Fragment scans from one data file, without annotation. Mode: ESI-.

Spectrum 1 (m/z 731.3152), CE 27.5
mz  norm. int.
59.013  365
71.013  309
71.049  214
89.023  297
101.024  257
123.081  212
179.056  303
189.092  164
329.176  687
347.187  1000

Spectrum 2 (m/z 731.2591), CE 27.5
mz  norm. int.
59.013  1000
496.137  39
539.154  48
553.174  76
597.204  32
598.208  89
630.198  84
671.238  155
672.241  46
731.259  875

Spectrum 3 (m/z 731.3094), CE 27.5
mz  norm. int.
93.034  152
133.029  727
134.037  868
160.016  137
173.045  544
177.019  224
193.050  1000
349.094  811
381.208  336
555.261  193

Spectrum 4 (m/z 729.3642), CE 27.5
mz  norm. int.
78.958  641
96.969  500
233.095  1000
234.098  51

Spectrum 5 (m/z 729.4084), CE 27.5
mz  norm. int.
59.013  1000
71.013  94
73.028  35
85.028  45
101.023  52
113.024  44
161.045  39
315.182  112
327.219  28
357.193  50

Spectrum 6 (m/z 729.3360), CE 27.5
mz  norm. int.
59.013  173
85.028  29
96.959  28
134.037  319
149.060  140
160.016  205
175.040  302
193.050  392
311.114  1000
312.118  84

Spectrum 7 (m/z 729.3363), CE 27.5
mz  norm. int.
59.013  299
71.013  147
73.028  52
85.028  98
101.024  113
113.024  70
193.051  39
481.282  59
523.292  1000
524.296  166

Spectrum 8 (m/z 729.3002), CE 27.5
mz  norm. int.
59.013  262
85.028  280
113.024  340
127.076  334
193.035  288
331.192  655
349.203  1000
379.089  240
397.100  509
729.300  847

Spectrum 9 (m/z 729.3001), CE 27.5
mz  norm. int.
71.013  151
105.018  516
129.019  204
134.037  753
149.060  291
177.040  455
178.027  201
193.050  1000
353.089  277
729.299  665

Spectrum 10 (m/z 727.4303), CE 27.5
mz  norm. int.
59.013  141
78.958  21
152.995  21
171.102  1000
172.106  48
253.094  53
255.233  48
277.218  478
278.221  44
407.193  31

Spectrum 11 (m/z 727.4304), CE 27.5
mz  norm. int.
59.013  208
78.958  43
152.995  42
171.102  833
172.106  44
253.094  71
255.233  113
277.218  1000
278.221  90
637.371  39

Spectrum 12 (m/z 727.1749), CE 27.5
mz  norm. int.
85.028  54
93.034  23
191.056  1000
192.059  34
353.089  121

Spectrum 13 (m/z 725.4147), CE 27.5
mz  norm. int.
59.013  68
71.013  62
78.958  70
152.995  87
171.102  84
185.118  1000
253.093  49
277.218  293
707.379  76
725.413  897

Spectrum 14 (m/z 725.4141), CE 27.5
mz  norm. int.
59.013  222
71.013  220
85.028  174
101.024  226
134.037  158
191.056  228
193.050  139
327.218  252
665.392  1000
666.396  248

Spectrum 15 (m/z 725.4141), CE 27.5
mz  norm. int.
59.013  222
71.013  220
85.028  174
101.024  226
134.037  158
191.056  228
193.050  139
327.218  252
665.392  1000
666.396  248

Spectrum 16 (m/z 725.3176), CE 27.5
mz  norm. int.
59.013  75
71.013  142
75.008  158
78.958  58
85.028  190
99.008  68
101.023  49
113.024  184
491.215  1000
492.218  109

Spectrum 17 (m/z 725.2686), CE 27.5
mz  norm. int.
85.028  57
93.034  42
96.959  42
191.056  1000
192.059  43
337.094  225
338.097  20

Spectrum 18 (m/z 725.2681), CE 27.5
mz  norm. int.
59.013  178
85.028  69
87.008  62
93.034  198
119.049  57
163.112  111
173.045  62
191.056  1000
337.094  220
387.167  660

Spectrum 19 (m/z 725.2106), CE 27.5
mz  norm. int.
71.013  28
133.029  339
134.037  35
135.044  514
161.024  1000
162.027  55
179.035  311
563.178  458
564.182  67
725.210  310

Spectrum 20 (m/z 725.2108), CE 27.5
mz  norm. int.
96.959  71
133.029  362
134.037  42
135.044  586
161.024  1000
162.027  59
179.035  325
563.178  525
564.182  90
725.210  294

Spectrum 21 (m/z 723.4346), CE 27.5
mz  norm. int.
59.013  45
71.013  37
83.049  39
209.118  765
210.122  45
227.129  96
235.083  58
253.093  86
277.218  1000
278.221  104

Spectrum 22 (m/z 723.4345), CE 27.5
mz  norm. int.
59.013  29
71.013  22
83.049  45
163.112  34
209.118  1000
210.122  67
227.129  111
253.093  76
277.218  487
278.221  50

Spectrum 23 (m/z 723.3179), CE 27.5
mz  norm. int.
59.013  1000
61.987  652
71.013  92
135.044  114
149.060  115
173.045  79
179.034  84
191.056  145
213.149  117
723.325  113

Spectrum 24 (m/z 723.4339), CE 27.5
mz  norm. int.
59.013  36
71.013  35
83.049  44
163.112  35
209.118  1000
210.121  69
227.129  114
253.093  88
277.218  781
278.221  76

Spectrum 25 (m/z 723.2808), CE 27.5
mz  norm. int.
81.033  32
111.044  31
123.081  31
125.024  47
151.076  265
195.066  1000
196.070  44
329.176  298
357.120  62
687.304  69

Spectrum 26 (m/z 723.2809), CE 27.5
mz  norm. int.
81.034  35
109.065  21
111.044  26
125.024  56
151.076  268
195.066  1000
196.069  50
687.304  239
688.308  48

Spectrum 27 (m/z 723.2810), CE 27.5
mz  norm. int.
81.033  35
109.065  20
111.044  31
125.024  55
151.076  283
195.066  1000
196.069  50
687.304  199
688.307  45

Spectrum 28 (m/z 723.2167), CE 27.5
mz  norm. int.
85.028  100
93.034  109
96.959  60
133.029  55
173.045  94
191.056  1000
192.060  42
369.099  41
531.153  72
723.215  119

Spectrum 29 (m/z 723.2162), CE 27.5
mz  norm. int.
59.013  38
85.028  119
87.008  32
93.034  108
127.039  33
173.045  127
191.056  1000
192.060  40
531.152  94
723.215  106

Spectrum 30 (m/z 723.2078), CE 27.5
mz  norm. int.
75.008  320
129.019  89
135.044  195
161.024  59
165.040  1000
179.035  175
191.056  74
327.073  626
353.088  101
489.104  311

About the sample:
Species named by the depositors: Solidago canadensis
Mass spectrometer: Q Exactive
Study: Reference metabolome of Solidago canadensis, several tissues, redundant spectra removed
